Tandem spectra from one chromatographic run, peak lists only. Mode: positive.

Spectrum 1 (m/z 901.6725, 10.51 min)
#Mass,intensity (%)
132.1119,7
141.1065,8
143.1018,7
181.1442,8
211.1576,8
217.2138,8
228.2175,9
520.3009,7
531.2828,15
532.3061,7
559.2930,15
560.2875,8
563.3198,19
564.3214,21
590.3145,10
591.3197,100
592.3245,35
593.3253,9
598.5431,7
622.3400,22
623.3474,53
624.3503,39
845.7845,8
869.6490,17
870.6348,12
885.8428,10
897.8671,8
901.6858,43

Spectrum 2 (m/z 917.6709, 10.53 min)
#Mass,intensity (%)
480.3045,5
503.2947,8
521.3072,9
522.3173,4
552.3262,10
553.3337,4
565.3006,17
566.3080,10
579.3195,64
580.3228,26
581.3264,8
591.3276,3
607.3145,10
608.3234,6
622.3456,4
638.3415,5
639.2659,3
639.3477,99
640.3500,42
641.3549,5
651.3430,2
799.6223,4
800.6370,4
843.6212,3
858.6488,3
885.6381,5
886.6428,3
917.6709,100

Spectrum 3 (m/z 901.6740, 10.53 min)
#Mass,intensity (%)
147.1403,7
156.1120,6
173.1278,9
183.1208,6
251.1559,6
283.1803,8
329.2640,8
339.3230,6
343.2230,6
382.3485,6
492.2958,7
531.3004,22
559.2882,17
563.3131,47
564.3164,6
575.3293,8
590.3124,7
591.3210,100
592.3254,57
593.3223,11
622.3481,17
623.3492,46
624.3517,8
662.3619,7
869.6529,14
870.6509,7
898.8664,8
901.6728,48

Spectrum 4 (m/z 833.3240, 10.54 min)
#Mass,intensity (%)
149.0615,28
223.1674,16
225.0663,23
239.1231,49
240.1196,30
281.0812,36
283.0744,13
285.0385,14
295.1288,13
296.1537,12
299.0900,90
300.0900,15
301.0866,22
329.0128,14
341.0511,18
355.1066,100
356.1006,77
357.0937,13
357.1152,13
358.1058,33
359.0611,50
360.0796,18
415.0879,31
416.0825,35
429.1449,11
430.1300,14
503.1584,11
541.3961,13

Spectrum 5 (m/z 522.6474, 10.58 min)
#Mass,intensity (%)
147.1333,8
167.0897,10
170.1271,6
270.3377,8
271.3416,5
283.1856,5
325.1901,5
373.2705,6
426.3443,5
519.3435,6
520.3462,6
520.4619,7
522.6513,100

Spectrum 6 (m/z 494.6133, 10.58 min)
#Mass,intensity (%)
114.8975,78
119.0972,59
159.1307,80
184.1613,89
192.1666,100
205.1418,79
211.0822,71
234.1577,81
270.3317,80
277.1612,59
289.1638,84
297.8637,60

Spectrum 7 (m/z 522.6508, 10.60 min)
#Mass,intensity (%)
107.0991,5
161.1479,6
191.1218,8
221.1578,5
221.1823,6
237.1305,7
255.1323,7
293.1736,5
308.2338,5
308.2971,6
477.3159,6
487.5396,5
501.5112,5
519.5000,5
522.6468,100

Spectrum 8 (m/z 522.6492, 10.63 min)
#Mass,intensity (%)
132.1046,7
177.1088,13
188.1376,6
200.1412,5
225.0625,6
247.2069,8
270.3242,7
300.0872,8
520.3776,5
522.6479,100

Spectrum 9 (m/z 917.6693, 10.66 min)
#Mass,intensity (%)
503.2963,13
504.2980,5
521.3059,8
547.2859,3
552.3314,17
553.3333,7
565.2999,16
566.3044,6
579.3182,48
580.3238,21
581.3298,6
591.3212,5
606.3069,13
607.3151,44
608.3183,14
609.3223,3
638.3401,3
639.3463,72
640.3520,27
641.3514,9
799.6323,9
800.6351,7
843.6212,3
858.6457,6
885.6418,53
886.6427,30
887.6450,11
917.6685,100

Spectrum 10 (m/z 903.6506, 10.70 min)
#Mass,intensity (%)
119.0971,11
147.1361,12
216.1703,13
241.1866,11
267.2489,12
301.2204,11
460.2643,16
492.3067,11
515.2871,20
519.2891,19
520.2993,73
521.3010,41
533.3093,14
548.3461,25
575.3342,25
576.3242,16
587.4875,13
593.3259,20
606.3456,82
607.3481,30
623.3375,17
623.3735,17
625.3148,15
635.3572,24
885.6603,13
886.6258,13
901.6719,25
903.6641,100

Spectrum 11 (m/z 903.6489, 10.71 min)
#Mass,intensity (%)
183.0352,9
255.2279,8
421.3947,10
454.2335,9
460.2791,23
492.3025,20
493.3115,9
519.2787,18
520.2985,61
521.3022,19
532.5201,9
533.3254,8
547.3198,11
548.2697,13
575.3207,44
595.5496,9
606.3386,47
607.3499,24
622.3342,11
623.3580,12
635.3391,9
661.3616,19
885.6296,10
886.6434,29
887.6548,21
900.7450,9
901.6912,9
903.6474,100

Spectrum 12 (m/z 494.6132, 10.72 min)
#Mass,intensity (%)
167.1282,100
174.1555,51
180.1580,64
193.1425,65
307.1311,61
443.2647,67
492.3376,75
492.4998,100

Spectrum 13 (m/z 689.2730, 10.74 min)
#Mass,intensity (%)
149.0625,16
167.0747,48
221.1053,12
225.0687,40
226.0677,19
227.0643,18
239.1213,43
240.1231,22
241.1211,16
285.0417,21
287.0433,13
299.0916,24
301.0889,30
341.0559,14
343.0462,17
355.1076,35
356.1087,28
357.1032,42
358.1094,16
359.0664,66
360.0658,58
361.0646,100
362.0641,33
421.0385,19
429.1342,19
430.1324,22
431.1315,51
432.1339,22

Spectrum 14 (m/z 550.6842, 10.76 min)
#Mass,intensity (%)
134.1242,3
159.1367,3
166.0849,2
175.1691,3
223.0798,2
225.0613,2
231.1953,3
260.2398,2
265.0400,2
299.1039,2
335.2234,3
346.2789,3
353.2079,2
355.0991,3
371.1328,2
371.1526,3
373.1335,2
545.9821,2
548.5673,2
548.6576,2
550.6844,100

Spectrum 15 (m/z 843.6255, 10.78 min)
#Mass,intensity (%)
109.1190,8
147.1301,5
161.1547,8
198.0332,5
235.1674,5
245.1717,5
249.1756,5
299.1611,5
336.2191,7
385.2751,5
468.9122,5
502.2991,5
503.2947,61
504.2963,30
521.3129,7
521.3389,9
529.3295,6
564.3020,6
565.3013,100
566.3090,42
567.3069,10
567.4108,5
589.5362,6
772.6904,5
780.7411,5
841.5175,5
841.5809,5
843.6371,18

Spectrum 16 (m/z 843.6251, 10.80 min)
#Mass,intensity (%)
121.1133,2
133.1162,4
191.0278,2
197.0845,3
213.0593,3
240.0759,3
247.1620,3
292.1988,3
369.2997,3
405.3629,2
423.3958,3
459.3735,3
492.2538,2
503.2986,55
503.4149,3
504.2981,18
521.3058,17
522.3080,7
564.2896,5
565.3000,100
565.3839,2
566.3046,18
567.3061,11
639.6796,3
759.5980,3
825.7927,2
841.7803,4
843.6251,20

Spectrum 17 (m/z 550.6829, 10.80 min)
#Mass,intensity (%)
167.0727,2
213.1761,3
225.0582,2
241.1624,3
241.2112,2
247.2099,2
299.0574,2
303.0504,3
343.1822,2
355.1122,2
459.3673,2
548.6508,3
550.6848,100

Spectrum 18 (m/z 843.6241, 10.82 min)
#Mass,intensity (%)
95.0972,2
133.1158,3
151.0936,2
171.1416,2
173.1550,2
201.1916,2
213.1895,2
477.3226,2
487.3951,2
491.2630,2
501.2808,1
503.2957,46
504.3012,22
505.3134,3
521.3129,22
522.3151,4
522.3800,2
537.2965,2
564.0983,2
564.2306,1
564.2943,4
565.3025,100
566.3030,39
567.3162,9
568.3054,3
801.4969,2
841.7253,2
843.6265,12

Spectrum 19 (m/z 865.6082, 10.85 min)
#Mass,intensity (%)
95.0568,7
123.0982,8
133.1118,7
135.0987,8
155.1244,8
159.1362,9
166.1140,9
209.1585,8
211.1668,12
223.0866,7
225.1494,8
245.2145,9
277.2299,7
306.1364,8
313.2063,7
319.1972,7
435.2332,7
504.3652,7
559.2991,7
587.2850,100
587.3804,7
588.2822,32
589.2842,8
597.5378,8
605.3054,24
804.6809,8
821.7357,8
865.6039,43

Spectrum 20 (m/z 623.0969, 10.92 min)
#Mass,intensity (%)
121.1187,15
147.0328,14
203.1389,20
209.9674,20
268.9541,14
287.9864,15
289.9701,18
310.3222,17
313.3172,13
329.3600,18
331.9893,17
335.3719,16
353.9899,19
368.4193,17
372.0131,25
414.0189,28
416.0281,18
417.0184,17
464.5649,13
476.0441,31
478.0422,41
480.3654,14
540.0696,62
558.0745,32
608.5006,20
620.4416,13
621.4615,17
623.0880,100

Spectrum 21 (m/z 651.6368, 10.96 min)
#Mass,intensity (%)
95.0940,17
107.1012,7
111.0918,10
113.1425,8
121.1163,11
140.1259,10
147.1277,7
149.1423,8
189.1432,8
191.1959,18
209.2140,8
215.1626,12
217.2192,9
229.2119,13
233.1432,9
233.2135,18
234.1488,10
234.2108,8
235.2017,9
287.2713,13
288.2646,10
323.2337,8
341.2616,9
371.2170,8
395.4019,8
445.4145,11
583.3274,9
651.6417,100

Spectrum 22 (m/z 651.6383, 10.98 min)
#Mass,intensity (%)
105.0820,7
109.1146,14
121.1170,11
122.1214,7
134.1459,8
135.1298,22
137.1482,10
149.1125,9
165.1093,7
173.1393,7
175.1673,7
189.1835,22
201.1759,9
203.2034,6
217.1830,9
231.1993,15
233.2166,28
234.2180,8
286.2806,9
287.2665,28
301.2795,7
363.2186,6
363.3277,6
377.3623,7
423.4027,14
424.4030,8
441.4127,9
651.6382,100

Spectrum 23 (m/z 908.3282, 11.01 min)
#Mass,intensity (%)
147.0794,6
167.0725,12
223.0887,29
225.0678,11
225.0914,8
281.0776,5
285.0401,29
297.1143,17
299.0963,41
300.0999,11
301.0904,9
341.0535,8
355.1058,100
356.1093,23
357.1054,29
358.1076,7
359.0658,32
360.0723,11
371.1397,39
372.1399,16
373.1253,11
416.0820,6
429.1317,22
430.1324,11
431.1328,9
445.1618,19
446.1665,8
906.8267,8

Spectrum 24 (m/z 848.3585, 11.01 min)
#Mass,intensity (%)
149.1487,8
167.0722,6
169.0616,6
223.0874,10
224.0930,6
239.1181,7
285.0384,22
297.1174,17
299.0946,47
300.0916,13
311.3180,6
341.0512,8
345.0125,6
355.1075,100
356.1095,31
357.1070,24
358.0955,14
359.0627,34
360.0610,15
361.0627,6
361.0862,6
371.1429,48
372.1412,11
373.1244,18
429.1291,31
430.1160,10
431.1229,9
446.1644,7

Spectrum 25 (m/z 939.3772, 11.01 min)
#Mass,intensity (%)
149.0585,15
223.0914,16
225.0694,15
237.1080,78
239.1152,17
285.0348,13
297.1177,11
299.0917,37
300.0964,21
301.0967,12
303.0577,11
341.0624,14
343.0531,13
355.1087,100
355.2739,12
356.1031,24
357.1054,14
358.1105,15
359.0652,36
360.0647,29
361.0702,17
371.1449,36
373.1324,32
374.1163,14
429.1347,40
430.1354,23
431.1544,10
445.1718,12

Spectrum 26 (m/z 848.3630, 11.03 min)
#Mass,intensity (%)
149.0577,7
152.0456,6
167.0719,8
223.0874,22
224.0899,6
281.0840,10
285.0424,9
286.0408,7
297.1067,9
299.0915,32
300.0965,11
303.0540,6
343.0468,5
355.1082,100
356.1088,26
357.0985,7
359.0659,41
360.0702,10
361.0605,14
371.1424,23
373.1274,8
429.1335,23
430.1321,13
431.1293,9
445.1619,8
447.1548,5
845.7154,5
845.7629,7

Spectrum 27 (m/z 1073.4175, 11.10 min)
#Mass,intensity (%)
223.0857,18
225.0685,7
239.1239,13
285.0357,8
286.0358,7
297.1132,7
299.0965,33
300.0935,6
341.0585,6
342.0554,6
355.1093,100
356.1091,36
357.1091,15
359.0659,33
360.0764,6
361.0709,6
371.1404,44
372.1428,16
373.1316,12
374.1371,6
415.0782,6
416.0790,6
429.1335,36
430.1354,18
431.1350,6
445.1642,24
447.1633,6
503.1577,16

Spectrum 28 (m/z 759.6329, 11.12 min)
#Mass,intensity (%)
95.0973,4
123.1289,5
125.0163,4
165.1138,4
176.1727,5
184.0944,100
185.1008,6
191.1234,4
201.1918,4
203.1650,4
233.2068,4
241.1870,5
273.1796,4
355.1098,4
365.2712,4
371.2536,7
435.3249,4
455.3562,4
485.3824,4
497.3765,4
673.6166,4
741.6088,5
742.3524,4
745.6946,5
757.5351,11
757.6867,4
757.7323,7
759.6404,5

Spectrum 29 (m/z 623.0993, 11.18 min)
#Mass,intensity (%)
109.1098,23
205.2228,32
214.1886,32
274.9663,23
292.9537,34
317.2372,23
394.0162,44
414.0164,38
414.9909,22
416.0091,35
434.0175,21
457.2793,23
458.0481,26
476.0522,45
479.0388,23
488.3470,32
522.9865,28
540.0689,97
558.0794,26
560.0943,23
581.5921,21
591.4389,22
602.0886,26
619.4476,29
620.4164,24
620.7773,38
621.4877,26
623.0981,100

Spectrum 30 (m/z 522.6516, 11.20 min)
#Mass,intensity (%)
191.0931,7
204.1266,6
210.1259,5
293.0785,7
318.0655,5
410.3838,6
519.3299,7
520.3947,8
522.6480,100

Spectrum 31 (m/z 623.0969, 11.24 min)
#Mass,intensity (%)
110.1178,26
181.1522,20
183.1176,19
191.9945,20
274.9628,25
287.9951,19
288.9573,19
290.0643,28
291.9769,22
297.1557,24
300.3195,31
311.9822,36
329.9947,24
342.2765,19
351.9914,24
354.2535,18
383.2584,26
394.0034,21
401.1909,26
414.0294,24
478.0448,38
479.0565,23
540.0718,61
541.0662,47
558.0731,68
593.4383,23
594.2440,19
623.1019,100

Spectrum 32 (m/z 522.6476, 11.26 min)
#Mass,intensity (%)
95.0887,7
105.0794,8
109.0925,6
231.1690,8
263.1504,5
400.8370,10
425.6649,5
522.6501,100

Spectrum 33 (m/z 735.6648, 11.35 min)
#Mass,intensity (%)
121.0776,8
121.1198,7
133.1129,7
137.1116,11
165.1092,6
176.1432,5
177.1836,10
190.1864,6
191.1987,11
279.2673,7
294.3145,6
365.3269,14
421.4051,5
429.3109,6
435.4303,5
443.3721,10
461.3852,49
462.3892,29
479.3869,6
699.6399,21
717.6540,100
718.6547,70
719.6560,25
720.6375,5
723.0744,5
733.6656,7
733.7046,7
735.6683,28

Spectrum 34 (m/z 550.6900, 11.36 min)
#Mass,intensity (%)
137.0702,3
199.1648,3
227.0514,3
233.1478,3
263.1977,4
267.0988,2
275.2224,3
303.0588,4
323.2118,3
355.1001,3
377.2707,3
414.0411,3
432.2620,2
550.6846,100

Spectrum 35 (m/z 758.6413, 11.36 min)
#Mass,intensity (%)
123.1101,3
152.0881,3
161.1579,3
184.0940,100
185.0973,12
215.1640,3
215.2043,3
218.1847,3
223.0882,4
249.1806,4
249.2132,3
283.2815,3
301.2010,3
319.2614,5
321.2277,4
323.3287,6
345.3108,4
395.3796,4
397.4234,3
403.3912,4
406.3843,3
445.4059,3
496.4073,3
519.4628,3
689.6529,3
714.6550,3
725.8198,3
755.5479,3

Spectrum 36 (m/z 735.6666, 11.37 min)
#Mass,intensity (%)
121.1122,5
131.1008,4
159.1397,4
173.1502,4
185.1628,4
225.1315,3
229.2240,3
235.1559,4
365.3206,7
401.2743,4
421.3801,6
438.3839,4
443.3684,10
444.3759,10
461.3903,54
462.3879,16
474.4382,6
484.3935,4
699.6364,26
699.7000,3
700.6516,16
701.6602,5
717.6505,100
718.6599,54
719.6651,18
720.6553,4
733.6866,6
735.6632,21

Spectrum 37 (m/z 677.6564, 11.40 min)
#Mass,intensity (%)
97.0774,29
123.1328,18
133.1176,11
159.1334,14
189.1798,27
191.1971,29
201.1871,13
213.1751,11
217.1838,17
239.2059,15
253.2312,11
266.2080,11
283.2395,14
305.1827,11
311.3070,17
321.2890,25
322.3211,12
323.3119,34
324.3145,27
333.2813,15
353.2888,13
363.3436,17
403.3825,52
404.3931,18
405.3824,11
421.3894,100
422.3970,21
677.6578,82

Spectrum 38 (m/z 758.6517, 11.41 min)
#Mass,intensity (%)
118.1062,6
121.1132,6
159.1344,4
167.1274,3
175.1683,11
184.0928,100
187.0993,3
189.1855,4
205.2195,3
221.1935,5
234.0615,3
234.1731,4
277.2055,3
323.3089,3
402.2901,5
421.3965,13
422.4128,4
440.3898,4
463.3426,4
482.4149,4
594.3602,4
615.5839,3
671.4324,3
695.6639,4
696.5935,3
755.5915,3
755.6633,3
756.7138,4

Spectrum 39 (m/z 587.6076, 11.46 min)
#Mass,intensity (%)
105.0792,4
137.1075,3
143.1036,2
145.0780,3
148.9848,2
159.1361,3
163.1629,2
175.1646,3
189.1463,3
201.1551,3
219.1241,3
251.1573,3
259.1171,2
319.2468,3
323.2711,2
331.2150,3
389.0810,2
389.2495,2
397.4301,3
432.2568,3
449.2470,2
481.3773,2
504.3359,2
541.4493,2
584.6582,3
585.4151,2
587.6069,100

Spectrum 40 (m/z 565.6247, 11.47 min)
#Mass,intensity (%)
119.0959,3
123.1359,4
261.1712,3
278.7000,5
281.3276,24
282.1939,4
282.3099,77
283.3089,19
299.3343,27
300.3363,3
301.1819,4
309.2885,4
309.3606,10
310.3430,100
311.3460,19
312.3497,3
327.3708,18
328.3609,7
329.3911,3
333.2432,3
360.1745,4
366.7016,3
562.5299,3
563.4039,6
563.5842,3

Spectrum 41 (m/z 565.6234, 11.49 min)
#Mass,intensity (%)
107.0860,2
131.1038,3
133.0796,2
133.1169,2
137.1448,2
150.0745,2
159.1326,2
179.0879,2
203.1885,2
281.3252,20
282.3098,73
283.3081,11
284.3112,3
285.0389,2
290.1267,3
293.2116,3
299.3403,16
300.3396,2
309.3564,20
310.3431,100
311.3446,14
327.3684,13
328.3704,3
441.8365,2
477.7724,2
501.3400,2
563.4330,3
565.6242,4

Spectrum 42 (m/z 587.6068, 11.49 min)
#Mass,intensity (%)
125.0973,2
147.1025,2
153.1050,2
196.1304,2
219.1210,2
249.1755,3
265.1591,2
285.3035,1
320.2278,2
344.2646,1
355.2541,2
371.2524,2
397.3226,1
427.1862,1
449.2637,1
465.3296,1
475.3336,2
527.3998,1
549.4128,1
569.4409,2
571.4178,2
579.7570,1
587.6115,100

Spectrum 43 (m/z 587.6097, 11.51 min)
#Mass,intensity (%)
95.0962,1
119.0999,1
121.1139,1
122.0811,1
145.1180,1
161.9819,2
165.1005,2
169.1730,1
186.9839,1
237.1503,1
259.1548,1
262.1319,2
274.0971,1
291.1743,1
299.1726,2
357.2989,1
369.2587,2
375.2447,2
397.4161,3
442.3550,1
446.2765,1
476.0383,2
529.4171,1
544.2044,1
551.4241,2
585.4843,1
585.5647,2
587.6080,100

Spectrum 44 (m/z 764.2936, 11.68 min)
#Mass,intensity (%)
147.0812,18
150.0618,20
167.0728,74
225.0682,19
227.0710,31
228.0718,23
239.1186,42
240.1207,45
281.0755,27
283.0823,40
299.0926,57
300.0938,72
301.0929,100
302.0961,35
341.0603,20
357.1111,41
359.0652,35
360.0707,45
361.0621,85
362.0668,39
416.0833,27
417.0746,51
418.0833,23
419.0702,18
429.1303,22
431.1301,20
505.1660,22
506.1548,28

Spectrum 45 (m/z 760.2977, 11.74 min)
#Mass,intensity (%)
135.1314,3
149.0641,4
167.0769,10
184.0929,100
185.0914,3
225.0632,10
226.0669,7
239.1201,9
240.1201,12
241.1098,4
281.0825,8
299.0942,22
300.0995,4
301.0968,5
326.9994,6
355.1072,5
359.0620,6
360.0672,6
361.0660,5
415.0756,13
416.0815,3
430.1328,6
431.1337,6
475.0621,8
503.1581,6
505.1571,4
758.6479,5
758.7166,4

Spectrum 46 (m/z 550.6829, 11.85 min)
#Mass,intensity (%)
144.1129,4
182.1250,3
227.2013,3
236.9952,5
249.1920,3
257.1075,4
285.0253,3
285.0508,3
287.2292,3
290.0660,5
299.0964,7
300.1264,3
347.2534,3
475.4154,3
481.2957,3
517.3326,4
550.6814,100

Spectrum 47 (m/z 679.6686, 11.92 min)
#Mass,intensity (%)
109.1124,20
111.1279,15
147.1351,15
148.1360,17
161.1495,22
175.1668,25
177.1805,17
187.1664,19
189.1859,31
190.1840,15
191.2030,14
199.1755,15
201.1855,42
213.1868,41
215.2026,28
217.1827,53
217.2166,19
218.1872,16
227.1985,16
229.2167,16
231.1988,14
243.2420,14
311.3025,15
405.3913,100
406.3950,40
423.4065,65
424.4125,21
425.4060,20

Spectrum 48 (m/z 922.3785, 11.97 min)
#Mass,intensity (%)
132.1118,9
208.1242,9
223.0805,12
225.0641,19
273.2155,8
285.0470,13
286.0408,8
291.1791,10
297.1274,8
299.0940,34
300.0924,10
355.1071,100
356.1102,72
357.1024,9
359.0695,47
360.0650,20
371.1385,40
372.1364,12
373.1137,10
373.1486,8
416.0761,8
417.0877,8
429.1297,19
430.1324,11
431.1294,12
445.1737,12
503.1561,12
723.0810,8

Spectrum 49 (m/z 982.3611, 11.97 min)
#Mass,intensity (%)
119.1027,11
223.0888,21
224.0887,14
225.0666,14
267.0249,9
281.0810,25
282.0742,13
297.1062,19
299.1015,47
300.0940,14
301.0861,15
337.2611,10
341.0509,11
343.2913,10
355.1086,100
356.1029,25
357.1024,42
359.0679,46
360.0657,14
371.1465,44
372.1328,12
374.1417,9
429.1176,16
429.1418,19
430.1354,15
431.1333,11
445.1709,21
486.3217,9

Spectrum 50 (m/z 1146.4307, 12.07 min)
#Mass,intensity (%)
149.0585,7
223.0911,9
239.1171,10
281.0833,7
285.0377,10
286.0390,7
297.1154,8
299.0935,47
300.0968,7
341.0518,10
355.1092,100
356.1046,29
357.1077,12
359.0642,26
360.0641,9
361.0681,8
371.1386,64
372.1370,14
373.1353,19
415.0793,9
429.1329,55
430.1344,19
431.1385,9
445.1647,36
446.1546,11
447.1743,6
503.1750,9
505.1708,7

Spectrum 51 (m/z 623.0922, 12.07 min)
#Mass,intensity (%)
126.0088,9
135.1269,10
140.1185,9
185.9597,7
191.9858,7
225.1922,8
249.0091,9
268.9554,7
269.9631,12
287.9826,11
289.9790,10
291.9776,7
331.9809,9
333.9716,10
350.0049,7
352.0048,11
353.9901,11
394.0145,24
414.0223,11
417.0206,9
456.0330,36
458.0357,11
476.0451,38
478.0449,31
479.0274,12
540.0601,75
558.0795,25
623.0981,100

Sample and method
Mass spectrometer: maXis
Method: maXis Q-TOF, C18, positive ESI
Run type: blank
Data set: 3DAtta texana fungus garden
MassIVE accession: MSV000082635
